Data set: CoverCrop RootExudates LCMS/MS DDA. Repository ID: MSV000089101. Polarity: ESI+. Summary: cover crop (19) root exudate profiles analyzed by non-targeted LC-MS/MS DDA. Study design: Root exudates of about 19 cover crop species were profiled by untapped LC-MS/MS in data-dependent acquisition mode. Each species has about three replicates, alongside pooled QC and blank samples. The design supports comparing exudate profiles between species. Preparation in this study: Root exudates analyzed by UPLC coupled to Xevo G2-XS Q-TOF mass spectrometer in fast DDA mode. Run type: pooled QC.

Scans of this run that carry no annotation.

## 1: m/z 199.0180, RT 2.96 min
{"mass": [56.052,71.063,71.995,72.939,77.039,79.052,80.010,90.054,93.986,94.071,96.083,96.962,103.052,107.084,108.073,115.056,116.975,116.987,117.060,127.054,128.063,130.065,131.018,142.109,143.080,145.059,145.074,154.061,157.071,157.081,158.073,158.104,159.013,160.011,172.083,183.099],
 "y": [6.6,5.8,8.7,8.3,7.0,9.5,14.6,6.6,5.2,7.4,6.4,9.7,22.9,5.4,5.8,16.1,8.3,6.8,9.1,5.6,12.2,20.8,15.1,8.0,5.4,4.8,7.6,7.6,4.8,9.8,7.0,4.8,100.0,8.5,10.5,6.8]}

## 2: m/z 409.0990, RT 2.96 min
{"mass": [81.076,99.017,103.056,118.070,136.074,136.085,155.055,157.048,157.055,160.049,162.056,172.149,177.066,189.063,189.077,199.088,215.083,219.000,232.059,239.137,240.061,241.053,241.064,243.074,243.088,244.075,259.072,261.089,271.073,281.941,287.057,287.071,297.057,298.045,299.099,350.217],
 "y": [16.4,11.4,10.2,10.5,14.0,10.9,11.2,15.8,15.4,13.1,39.0,13.3,30.5,11.2,13.3,19.0,100.0,12.1,18.1,10.9,12.4,15.0,65.7,45.0,32.7,19.0,24.3,15.2,11.7,11.9,14.8,15.2,19.3,13.6,16.0,10.5]}

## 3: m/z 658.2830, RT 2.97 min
{"mass": [496.245,497.250],
 "y": [100.0,23.8]}

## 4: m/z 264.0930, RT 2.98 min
{"mass": [120.082,122.058,129.070,135.101,149.023,152.062,165.068,165.077,166.076,167.086,168.092,182.083,183.081,193.066,211.079],
 "y": [11.0,5.0,20.8,4.1,5.3,16.0,9.5,6.4,7.5,100.0,12.8,12.1,9.0,4.4,17.0]}

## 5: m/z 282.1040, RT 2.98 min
{"mass": [80.050,83.057,98.098,99.102,108.040,109.109,112.117,116.107,117.074,117.112,123.082,128.073,129.079,137.086,140.072,149.023,149.108,151.039,152.099,154.097,166.060,166.086,168.141,189.099,200.085,201.087,207.070,218.158,221.166,223.072,228.148,236.154,238.196,246.145,264.120,265.150],
 "y": [8.0,5.8,100.0,9.9,5.9,9.1,6.5,21.8,10.4,6.5,6.8,12.2,7.9,5.9,5.8,81.2,14.8,6.4,8.8,5.9,6.1,6.2,12.2,5.8,12.6,12.3,10.1,7.1,5.9,5.8,7.6,8.5,7.7,9.8,5.9,9.4]}

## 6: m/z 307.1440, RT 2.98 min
{"mass": [81.072,91.059,106.068,109.097,114.095,115.075,117.030,124.112,130.070,131.079,135.124,145.024,145.032,148.079,149.027,156.047,160.044,160.051,162.049,162.062,177.057,178.064,198.104,206.086,207.091,208.060,218.121,225.096,226.074,226.101,231.139,248.086,248.169,262.128,276.124,290.186],
 "y": [5.7,7.9,10.1,6.1,6.7,5.4,8.8,7.6,15.8,5.5,7.0,27.2,41.8,10.4,47.7,5.4,5.4,7.0,5.8,11.4,100.0,10.7,8.9,10.7,17.3,14.2,11.9,6.1,12.5,7.1,5.5,6.8,6.6,7.0,6.1,6.0]}

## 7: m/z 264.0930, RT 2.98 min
{"mass": [120.082,122.067,129.067,129.075,130.074,137.077,152.059,152.071,165.072,166.077,167.086,168.089,173.061,182.082,183.082,190.123,193.075,211.078,212.078,229.086,246.148],
 "y": [6.5,4.8,9.5,17.2,4.7,5.8,6.6,10.9,26.4,13.8,100.0,15.8,4.9,12.7,4.2,4.5,4.4,35.4,5.1,5.7,4.8]}

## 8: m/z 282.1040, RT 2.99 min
{"mass": [81.076,82.056,98.097,98.102,108.083,110.101,116.108,118.063,124.075,130.065,132.083,132.093,134.100,135.100,136.073,136.087,137.076,145.070,149.023,153.070,155.055,155.082,158.080,161.144,163.096,166.063,172.037,174.088,179.106,182.089,183.088,201.095,217.065,236.099,236.165,265.097],
 "y": [7.0,6.7,84.6,26.4,6.4,8.6,54.8,8.0,8.8,6.7,9.9,12.6,11.1,6.7,5.9,9.5,6.3,10.0,100.0,8.6,9.0,10.5,6.0,8.2,9.8,7.1,9.0,8.0,7.2,6.5,6.5,15.1,13.1,5.9,9.4,6.1]}

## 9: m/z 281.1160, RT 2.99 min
{"mass": [70.066,72.047,81.069,98.098,107.085,116.108,116.116,121.029,121.089,135.102,136.075,137.071,148.076,149.024,149.096,153.052,153.076,155.087,161.061,162.034,165.022,165.062,172.037,180.102,181.056,181.138,182.070,182.088,195.164,199.073,199.080,207.065,218.117,235.147,236.119,250.104],
 "y": [4.6,5.5,4.4,100.0,4.9,45.7,10.5,8.8,4.5,20.0,8.5,4.5,5.1,86.0,4.5,4.9,5.8,6.1,4.6,4.6,8.1,4.9,7.9,7.5,6.8,5.5,5.3,4.6,5.0,12.5,5.5,5.1,5.3,5.1,5.0,5.1]}

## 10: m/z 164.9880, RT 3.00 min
{"mass": [62.015,65.040,77.032,78.038,78.043,80.049,84.082,91.018,91.052,91.058,92.022,96.045,97.967,99.014,103.063,106.027,108.064,109.074,118.996,119.014,119.050,119.075,120.017,120.043,121.086,121.998,124.038,124.044,134.062,137.039,137.090,139.058,147.006,147.016,148.019,151.098],
 "y": [11.5,13.8,5.2,8.4,11.1,7.5,8.4,100.0,10.1,5.6,5.9,11.0,5.4,6.3,9.8,9.4,5.4,5.6,6.8,37.9,9.6,8.7,20.4,11.0,5.2,6.6,8.9,8.0,9.4,6.1,15.2,10.3,29.0,15.7,10.3,6.8]}

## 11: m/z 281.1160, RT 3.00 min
{"mass": [98.094,98.098,108.085,109.103,111.056,116.103,116.110,118.039,121.035,134.097,135.099,135.111,136.079,149.023,149.030,155.033,163.028,181.028,181.063,181.101,182.083,190.078,199.040,199.069,199.078,199.087,202.058,204.148,206.122,207.067,221.106,225.048,251.180,261.038],
 "y": [30.1,69.6,4.4,4.7,4.0,13.1,20.6,5.8,13.7,12.0,12.8,5.2,4.9,100.0,41.9,5.6,5.8,4.5,7.5,4.9,9.8,4.5,12.5,8.5,9.2,5.8,10.3,5.2,8.0,5.5,6.7,4.9,4.8,5.2]}

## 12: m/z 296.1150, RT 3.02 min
{"mass": [80.052,82.063,83.090,98.065,100.113,103.039,112.114,124.075,127.069,132.110,149.024,149.082,150.092,151.047,151.077,153.011,163.122,166.086,168.072,192.026,193.127,198.153,214.116,218.122,226.098,229.150,233.129,238.073,250.079,250.110,252.116,265.125,277.126,278.140,279.136,296.111],
 "y": [12.2,11.1,18.9,12.8,15.6,21.1,100.0,12.8,14.7,11.9,55.0,11.1,15.3,12.5,11.7,16.7,15.8,13.7,11.9,11.9,11.9,44.7,18.6,20.6,13.9,16.7,19.6,11.4,12.2,14.7,24.2,13.9,11.7,65.4,22.8,20.8]}

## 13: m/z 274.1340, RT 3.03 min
{"mass": [55.055,70.025,70.030,74.024,83.086,87.044,88.039,99.009,101.060,114.057,116.029,116.036,127.074,128.073,132.065,134.045,134.056,139.072,146.081,156.103,156.115,157.049,158.052,170.118,171.127,174.076,185.069,196.136,214.124,214.148,216.131],
 "y": [5.1,7.2,25.8,34.4,18.9,20.5,100.0,41.8,23.7,9.7,14.1,55.2,6.4,25.6,5.5,30.3,7.4,12.6,9.1,29.4,7.0,90.4,4.4,20.3,4.5,13.3,4.3,4.0,4.5,5.4,4.4]}

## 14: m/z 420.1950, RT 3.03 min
{"mass": [108.047,140.071,174.147,201.996,222.146,222.156,223.159,240.158,240.168,241.162,258.172,259.173,259.185,276.171,276.185,402.212,402.227,403.223],
 "y": [18.5,13.8,5.7,4.4,11.7,13.0,6.9,46.4,22.7,4.1,100.0,11.8,7.0,5.7,8.9,18.8,6.3,5.7]}

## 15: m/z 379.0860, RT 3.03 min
{"mass": [81.069,101.016,105.032,142.087,147.072,156.138,157.050,159.061,174.147,178.124,185.065,185.075,185.081,189.097,198.158,209.101,211.051,217.055,229.069,230.057,232.112,235.082,252.165,257.057,269.090,269.102,275.069,275.112,297.114,297.140,298.129,316.194,323.154,347.105,361.154,365.117],
 "y": [19.0,18.0,20.4,24.7,42.7,29.8,55.1,18.5,33.7,24.2,79.1,100.0,36.6,23.3,30.4,19.5,50.3,18.5,66.9,19.9,26.1,31.8,20.4,21.4,37.0,19.5,33.7,27.1,19.9,22.4,51.8,21.8,29.4,29.0,18.5,22.3]}

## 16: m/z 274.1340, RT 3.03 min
{"mass": [55.053,70.025,70.032,74.024,74.031,83.086,83.091,87.044,87.050,88.039,88.044,99.008,101.061,107.048,114.051,114.058,116.035,127.074,128.074,134.039,134.046,146.079,146.088,156.090,156.102,156.111,157.050,170.119,174.079,214.144,216.123],
 "y": [4.9,4.9,19.5,39.4,5.6,24.1,5.3,16.8,8.7,87.9,32.2,26.3,38.5,4.5,4.4,12.6,70.5,14.0,13.6,7.6,26.1,9.3,8.0,4.1,24.0,4.9,100.0,6.7,4.7,6.5,5.9]}

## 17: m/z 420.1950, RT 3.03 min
{"mass": [83.087,108.046,112.112,134.124,180.135,188.951,215.101,222.144,222.153,223.157,226.119,229.163,240.160,241.173,258.169,259.178,276.171,276.184,303.121,402.187,402.208,402.224],
 "y": [4.9,12.8,5.5,7.8,4.7,4.1,4.1,22.8,19.4,7.3,6.6,4.5,92.2,11.4,100.0,10.4,8.3,11.3,4.5,4.5,33.7,18.9]}

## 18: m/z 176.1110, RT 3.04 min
{"mass": [91.053,93.064,94.065,95.073,105.076,117.068,130.036,130.066,132.080,133.054,134.051,134.057,135.032,161.053,161.069,162.041],
 "y": [5.0,4.3,100.0,4.7,4.7,5.9,4.2,6.0,4.1,6.0,6.6,5.9,35.1,4.4,12.6,23.4]}

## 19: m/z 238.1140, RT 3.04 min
{"mass": [92.056,92.064,93.063,95.086,98.063,105.065,105.078,108.041,108.048,109.074,110.081,110.094,116.051,119.047,121.075,122.093,124.078,134.058,136.069,138.070,139.090,140.038,146.095,150.059,152.068,152.076,153.072,153.080,157.089,157.099,161.124,179.106,192.108,192.141,220.103,220.143],
 "y": [9.2,9.2,23.4,13.3,10.5,13.3,10.8,23.1,8.8,13.1,18.3,12.3,12.3,15.9,12.3,12.5,46.2,9.9,9.5,8.8,100.0,16.9,16.1,16.5,56.4,61.8,13.8,47.7,20.9,23.0,12.7,9.5,9.0,9.5,14.2,17.8]}

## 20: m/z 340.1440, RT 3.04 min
{"mass": [85.067,96.081,98.091,110.091,114.096,128.074,130.073,131.084,137.048,145.048,149.025,155.089,156.132,156.142,156.151,157.147,160.202,174.108,174.148,177.070,187.059,190.091,190.102,192.171,200.092,205.133,207.076,209.052,224.126,240.034,240.076,271.029,274.146,279.225,323.143,323.272],
 "y": [8.5,12.6,8.0,8.2,8.9,10.4,17.1,8.9,8.9,16.7,100.0,11.5,14.7,37.1,17.7,10.7,9.9,11.7,96.6,8.5,8.2,9.3,9.7,12.6,12.6,8.5,25.1,8.3,11.5,12.3,8.5,10.9,10.9,13.4,17.3,14.4]}

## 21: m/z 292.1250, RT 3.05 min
{"mass": [82.069,91.054,96.083,118.064,121.064,122.097,133.063,136.078,141.818,146.060,147.063,148.076,150.023,161.083,162.047,164.068,164.079,174.054,174.140,175.058,177.068,191.014,192.063,192.078,193.071,194.149,199.136,203.081,203.094,210.078,210.092,211.081,214.073,229.095,232.138,233.125],
 "y": [8.3,10.2,6.3,14.2,6.8,6.6,8.5,7.8,16.1,59.8,7.3,20.9,12.4,7.0,13.0,15.2,21.8,38.2,8.8,9.8,53.1,8.3,11.9,10.2,17.5,6.8,10.7,6.8,8.6,100.0,13.4,30.0,7.3,8.8,12.2,6.4]}

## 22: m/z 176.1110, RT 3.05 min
{"mass": [93.071,94.066,134.047,134.054,135.032,144.050,161.071,162.043,162.052],
 "y": [5.7,100.0,5.4,9.5,19.0,5.4,11.5,25.0,5.6]}

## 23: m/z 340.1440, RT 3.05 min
{"mass": [83.067,96.083,98.095,99.107,112.112,114.090,133.065,136.055,148.035,149.016,149.025,150.030,153.082,156.138,161.078,169.086,174.147,174.155,175.101,175.156,175.208,177.066,195.062,196.097,199.080,205.137,206.052,207.066,216.154,224.139,250.142,254.063,258.091,261.115,262.147,323.158],
 "y": [9.8,11.1,17.3,8.2,8.0,13.4,7.6,9.0,8.5,27.3,100.0,13.9,16.7,63.6,9.9,8.2,62.3,25.7,26.6,10.2,8.9,7.8,8.2,8.7,8.5,11.5,11.1,17.3,11.1,9.3,11.7,13.5,11.7,8.7,22.7,16.5]}

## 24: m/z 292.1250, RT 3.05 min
{"mass": [93.060,95.017,111.069,118.061,118.068,123.087,146.061,147.060,147.068,148.078,150.095,151.052,151.095,159.095,164.072,164.109,167.083,174.049,174.058,177.066,192.065,193.059,194.120,195.059,204.110,209.090,210.074,210.088,210.153,211.082,211.110,246.147,274.112,274.181,275.107,275.181],
 "y": [9.8,10.9,7.5,14.6,7.0,10.2,44.2,15.0,10.8,7.3,11.5,12.3,10.2,8.0,40.9,9.0,7.6,11.0,8.7,47.5,39.3,13.2,10.3,12.0,9.0,7.1,100.0,20.9,8.3,10.5,7.5,7.8,7.3,7.6,7.5,7.6]}

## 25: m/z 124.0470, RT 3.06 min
{"mass": [77.039,79.055,106.066],
 "y": [100.0,39.8,44.6]}

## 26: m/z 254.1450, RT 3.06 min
{"mass": [67.059,83.089,93.073,98.094,99.087,108.050,108.078,110.096,112.112,120.082,148.070,148.076,149.108,150.109,150.139,152.038,152.071,153.074,154.084,154.091,155.083,156.071,156.083,160.078,161.089,172.112,173.076,176.113,190.125,191.153,193.150,208.098,208.107,209.089,209.116,219.152],
 "y": [7.6,15.6,14.1,7.3,6.9,9.9,8.9,6.7,9.1,10.6,12.9,13.2,13.5,32.4,7.0,7.1,21.1,9.0,9.5,7.7,13.1,10.4,7.4,13.4,7.1,8.0,8.1,10.1,100.0,33.0,10.1,19.9,17.8,15.0,7.7,52.4]}

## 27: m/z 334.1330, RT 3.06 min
{"mass": [107.091,133.101,145.076,148.081,160.077,161.073,174.057,174.081,174.091,175.086,184.065,184.130,188.069,188.085,189.105,205.111,208.138,217.102,232.131,233.070,234.077,235.107,235.119,240.103,245.129,252.081,252.096,253.095,253.121,263.111,274.125,276.132,277.128,287.173,316.199,334.132],
 "y": [8.5,11.0,24.7,15.8,15.3,8.5,10.8,7.9,8.3,29.0,8.1,8.5,16.7,13.0,11.3,22.5,17.8,34.9,7.7,12.1,63.4,43.7,13.8,10.3,12.9,13.5,39.4,7.8,100.0,8.6,9.7,14.8,9.5,8.8,13.0,19.8]}

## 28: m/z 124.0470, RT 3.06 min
{"mass": [77.039,78.043,79.055,106.065,106.071],
 "y": [100.0,8.1,31.3,36.3,11.4]}

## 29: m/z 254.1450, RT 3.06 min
{"mass": [79.059,94.067,95.059,107.065,108.071,111.083,121.066,123.080,124.110,136.077,136.083,137.067,139.096,140.064,148.075,148.094,148.119,150.116,152.067,153.079,154.091,155.081,157.001,160.121,175.072,182.092,190.122,191.123,191.154,191.162,195.987,208.100,208.111,219.145,219.157,237.164],
 "y": [13.7,18.9,13.7,21.4,16.0,18.7,28.6,12.4,12.4,14.4,14.5,16.4,11.3,12.6,26.5,14.9,19.3,14.3,15.5,19.6,14.5,14.7,14.7,11.6,12.0,16.8,100.0,24.4,44.5,16.2,21.9,13.5,11.7,52.4,43.8,13.0]}

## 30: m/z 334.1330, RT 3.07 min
{"mass": [71.059,107.047,109.063,115.010,116.067,118.066,138.131,145.080,146.094,148.040,149.022,175.094,188.071,189.100,206.077,206.086,216.066,217.094,217.103,217.113,234.074,234.086,235.082,235.098,235.111,236.091,247.090,252.084,252.093,253.117,274.153,276.128,277.142,289.169,294.068,306.102],
 "y": [16.0,7.4,7.9,8.5,10.5,7.6,7.4,11.0,12.9,7.8,10.2,20.8,20.2,12.5,20.2,10.9,7.8,8.2,14.1,10.5,27.6,18.8,8.2,11.8,33.6,8.1,7.2,24.6,27.8,100.0,11.0,13.4,8.7,12.9,7.6,9.0]}
